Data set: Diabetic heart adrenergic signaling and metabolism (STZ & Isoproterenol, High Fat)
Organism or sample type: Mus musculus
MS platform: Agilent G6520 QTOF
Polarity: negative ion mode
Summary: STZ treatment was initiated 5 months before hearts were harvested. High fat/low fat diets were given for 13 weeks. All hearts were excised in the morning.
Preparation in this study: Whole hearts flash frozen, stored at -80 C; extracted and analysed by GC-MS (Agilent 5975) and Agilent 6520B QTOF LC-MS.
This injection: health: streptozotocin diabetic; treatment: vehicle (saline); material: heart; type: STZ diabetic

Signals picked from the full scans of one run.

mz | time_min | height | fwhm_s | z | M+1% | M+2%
766.501 | 29.76 | 8.5e2 | 35 | - | - | -
380.959 | 29.78 | 8.3e2 | 61 | - | - | -
944.479 | 29.79 | 2.1e3 | 73 | - | - | -
822.525 | 29.79 | 1.0e3 | 11 | - | - | -
146.019 | 29.79 | 8.5e2 | 97 | - | - | -
442.121 | 29.79 | 8.2e2 | 7 | - | - | -
832.536 | 29.83 | 8.5e2 | 11 | - | - | -
833.256 | 29.86 | 9.6e2 | 24 | - | - | -
233.033 | 29.86 | 9.0e2 | 22 | - | - | -
257.912 | 29.88 | 8.6e2 | 22 | - | - | -
829.254 | 29.89 | 4.8e3 | 69 | 1 | 71 | 65
866.549 | 29.89 | 9.3e2 | 39 | - | - | -
738.479 | 29.93 | 4.8e3 | 97 | - | - | -
799.519 | 29.93 | 9.9e2 | 56 | - | - | -
793.539 | 29.93 | 8.8e2 | 16 | - | - | -
832.256 | 29.94 | 1.8e3 | 56 | - | - | -
804.456 | 29.96 | 8.4e2 | 9 | - | - | -
391.271 | 29.99 | 9.6e2 | 83 | - | - | -
795.281 | 30.01 | 2.0e3 | 48 | 1 | 50 | -
174.051 | 30.01 | 8.2e2 | 32 | - | - | -
873.552 | 30.03 | 8.1e2 | 11 | - | - | -
739.482 | 30.09 | 2.3e3 | 105 | - | - | -
232.911 | 30.09 | 9.1e2 | 28 | - | - | -
422.216 | 30.09 | 8.5e2 | 54 | - | - | -
848.537 | 30.16 | 8.7e2 | 35 | - | - | -
208.059 | 30.17 | 8.9e2 | 74 | - | - | -
177.032 | 30.21 | 8.2e2 | 23 | - | - | -
701.471 | 30.24 | 8.5e2 | 73 | - | - | -
805.462 | 30.26 | 8.6e2 | 61 | - | - | -
762.492 | 30.29 | 1.4e3 | 21 | - | - | -
808.548 | 30.31 | 1.4e3 | 35 | 1 | 72 | -
802.536 | 30.31 | 9.1e2 | 39 | - | - | -
120.030 | 30.32 | 9.0e2 | 35 | - | - | -
938.966 | 30.34 | 9.2e2 | 151 | - | - | -
856.481 | 30.36 | 3.8e3 | 82 | 1 | 53 | -
327.218 | 30.37 | 2.2e3 | 98 | - | - | -
892.456 | 30.37 | 1.2e3 | 9 | - | - | -
837.508 | 30.39 | 3.1e3 | 83 | - | - | -
758.537 | 30.39 | 1.0e3 | 35 | - | - | -
866.540 | 30.39 | 9.1e2 | 38 | - | - | -
465.114 | 30.41 | 1.1e3 | 10 | - | - | -
430.955 | 30.42 | 9.3e2 | 135 | - | - | -
637.186 | 30.44 | 8.6e2 | 31 | - | - | -
768.499 | 30.46 | 1.7e3 | 187 | - | - | -
198.944 | 30.47 | 1.2e3 | 10 | - | - | -
673.455 | 30.51 | 1.6e3 | 229 | 1 | 43 | -
227.189 | 30.51 | 9.1e2 | 50 | - | - | -
275.095 | 30.51 | 8.1e2 | 24 | - | - | -
600.213 | 30.54 | 1.1e3 | 86 | 1 | 47 | -
233.034 | 30.56 | 8.7e2 | 24 | - | - | -
839.537 | 30.56 | 8.1e2 | 7 | - | - | -
406.141 | 30.57 | 2.2e3 | 200 | - | - | -
711.914 | 30.57 | 9.3e2 | 147 | - | - | -
778.514 | 30.59 | 1.2e3 | 9 | - | - | -
732.512 | 30.59 | 1.0e3 | 13 | - | - | -
804.448 | 30.62 | 1.1e3 | 54 | - | - | -
809.556 | 30.62 | 1.0e3 | 34 | - | - | -
259.908 | 30.62 | 9.0e2 | 97 | - | - | -
732.502 | 30.62 | 8.3e2 | 10 | - | - | -
892.568 | 30.64 | 1.9e3 | 38 | 1 | 69 | -
848.538 | 30.64 | 9.7e2 | 9 | - | - | -
138.932 | 30.64 | 8.7e2 | 48 | - | - | -
853.243 | 30.66 | 8.6e2 | 46 | - | - | -
208.061 | 30.67 | 9.0e2 | 14 | - | - | -
830.462 | 30.69 | 1.5e3 | 85 | - | - | -
766.502 | 30.71 | 1.5e3 | 56 | - | - | -
793.544 | 30.71 | 1.1e3 | 87 | - | - | -
744.526 | 30.77 | 9.6e2 | 87 | - | - | -
792.543 | 30.79 | 1.9e3 | 102 | - | - | -
892.453 | 30.79 | 1.0e3 | 19 | - | - | -
316.863 | 30.80 | 8.3e2 | 18 | - | - | -
257.910 | 30.82 | 9.3e2 | 6 | - | - | -
716.482 | 30.82 | 8.7e2 | 20 | - | - | -
309.208 | 30.84 | 1.6e3 | 84 | - | - | -
802.545 | 30.85 | 9.6e2 | 8 | - | - | -
866.545 | 30.89 | 9.3e2 | 9 | - | - | -
818.559 | 30.90 | 3.2e3 | 122 | 1 | 55 | -
796.521 | 30.92 | 2.1e3 | 194 | - | - | -
465.108 | 30.92 | 1.2e3 | 61 | - | - | -
248.961 | 30.94 | 1.3e3 | 43 | - | - | -
762.486 | 30.94 | 8.3e2 | 44 | 1 | 74 | -
247.038 | 30.95 | 9.0e2 | 19 | - | - | -
795.527 | 30.97 | 3.0e3 | 212 | - | - | -
893.570 | 30.97 | 1.1e3 | 55 | - | - | -
770.510 | 30.97 | 9.9e2 | 103 | - | - | -
257.912 | 30.97 | 8.4e2 | 10 | - | - | -
889.524 | 30.99 | 9.3e2 | 9 | - | - | -
995.976 | 31.00 | 1.3e3 | 168 | - | - | -
198.943 | 31.00 | 1.2e3 | 68 | - | - | -
701.468 | 31.02 | 9.8e2 | 51 | - | - | -
631.521 | 31.02 | 8.5e2 | 32 | - | - | -
758.538 | 31.04 | 1.3e3 | 79 | - | - | -
732.506 | 31.04 | 1.0e3 | 9 | - | - | -
745.467 | 31.04 | 8.5e2 | 10 | - | - | -
262.993 | 31.05 | 8.1e2 | 54 | - | - | -
740.495 | 31.09 | 4.7e3 | 41 | 1 | 51 | -
208.061 | 31.09 | 9.4e2 | 24 | - | - | -
316.866 | 31.09 | 8.1e2 | 48 | - | - | -
422.211 | 31.10 | 9.0e2 | 25 | - | - | -
256.223 | 31.12 | 9.4e2 | 140 | - | - | -
